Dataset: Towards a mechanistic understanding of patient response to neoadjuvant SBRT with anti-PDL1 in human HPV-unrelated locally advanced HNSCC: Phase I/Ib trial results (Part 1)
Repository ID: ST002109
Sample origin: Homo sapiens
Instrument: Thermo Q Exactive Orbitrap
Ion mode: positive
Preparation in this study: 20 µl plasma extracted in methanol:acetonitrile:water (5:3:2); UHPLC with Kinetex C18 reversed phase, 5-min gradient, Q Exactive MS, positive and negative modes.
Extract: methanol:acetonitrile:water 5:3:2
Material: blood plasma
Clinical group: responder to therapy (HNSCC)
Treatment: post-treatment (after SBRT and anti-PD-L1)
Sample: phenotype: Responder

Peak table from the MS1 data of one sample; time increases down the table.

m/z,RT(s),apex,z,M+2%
211.133,91,3.1e4,-,-
316.092,91,2.9e4,-,-
212.092,91,2.9e4,-,-
152.100,91,2.6e4,-,-
121.040,92,2.8e4,-,-
263.149,92,2.6e4,-,-
315.092,93,1.6e5,-,-
156.042,93,8.9e4,-,-
191.956,93,3.8e4,-,-
361.150,93,3.8e4,-,-
152.036,93,3.7e4,-,-
113.096,93,3.1e4,-,-
116.972,93,2.9e4,-,-
332.206,93,2.9e4,-,-
141.102,93,2.7e4,-,-
190.107,93,2.6e4,-,-
150.091,93,3.7e4,-,-
168.102,93,3.6e4,-,-
140.996,93,3.6e4,-,-
85.048,93,3.0e4,-,-
154.122,93,2.9e4,-,-
174.076,93,2.7e4,-,-
117.074,93,2.4e4,-,-
247.096,94,2.5e4,-,-
129.055,94,1.9e5,-,-
127.058,94,3.9e4,-,-
167.081,94,3.1e4,-,-
241.179,94,3.1e4,-,-
181.988,94,3.9e4,-,-
193.122,94,3.2e4,-,-
126.046,94,2.9e4,-,-
155.070,95,6.8e4,-,-
184.097,95,3.9e4,-,-
75.045,95,3.7e4,-,-
159.065,95,2.9e4,-,-
100.012,95,2.9e4,-,-
205.107,95,2.9e4,-,-
120.066,95,2.5e4,-,-
200.201,95,2.3e4,-,-
178.086,95,4.4e4,-,-
109.065,95,2.4e4,-,-
105.111,96,8.5e4,-,-
221.051,96,6.8e4,-,-
200.072,96,4.2e4,-,-
102.013,96,2.4e4,-,-
89.507,96,3.1e4,-,-
167.977,97,5.0e4,-,-
152.082,97,3.1e4,-,-
95.050,97,2.4e4,-,-
201.148,98,2.9e4,-,-
111.985,98,1.3e5,-,-
156.966,98,6.0e4,-,-
180.990,98,3.5e4,-,-
200.991,98,3.4e4,-,-
241.998,98,3.0e4,-,-
357.066,98,3.0e4,-,-
114.972,99,1.5e5,-,-
244.014,99,8.7e4,-,-
204.967,99,8.4e4,-,-
230.982,99,7.4e4,-,-
157.086,99,6.9e4,-,-
197.992,99,4.4e4,-,-
520.139,99,3.3e4,-,-
309.985,99,2.7e4,-,-
211.133,99,2.6e4,-,-
190.988,99,2.6e4,-,-
323.980,100,1.0e5,-,-
141.983,100,7.4e4,-,-
162.998,100,7.2e4,-,-
114.064,100,6.1e4,-,-
121.040,100,5.7e4,-,-
217.998,100,5.7e4,-,-
101.035,100,3.6e4,-,-
195.102,100,3.5e4,-,-
197.117,100,3.5e4,-,-
232.980,100,3.5e4,-,-
135.117,100,3.2e4,-,-
186.112,100,3.1e4,-,-
184.961,100,2.9e4,-,-
269.247,100,2.9e4,-,-
194.081,100,4.3e4,-,-
69.071,100,3.0e4,-,-
227.982,101,1.4e5,-,-
168.123,101,6.2e4,-,-
176.055,101,6.1e4,-,-
210.112,101,3.8e4,-,-
140.034,101,3.6e4,-,-
221.117,101,3.6e4,-,-
134.045,101,1.5e5,-,-
129.102,101,7.1e4,-,-
88.113,101,3.5e4,-,-
166.097,101,2.9e4,-,-
196.154,102,5.9e4,-,-
122.097,102,5.0e4,-,-
522.089,102,1.7e5,-,-
324.216,102,9.0e4,-,-
190.993,102,6.0e4,-,-
464.083,102,6.0e4,-,-
189.087,102,4.1e4,-,-
436.166,102,4.0e4,-,-
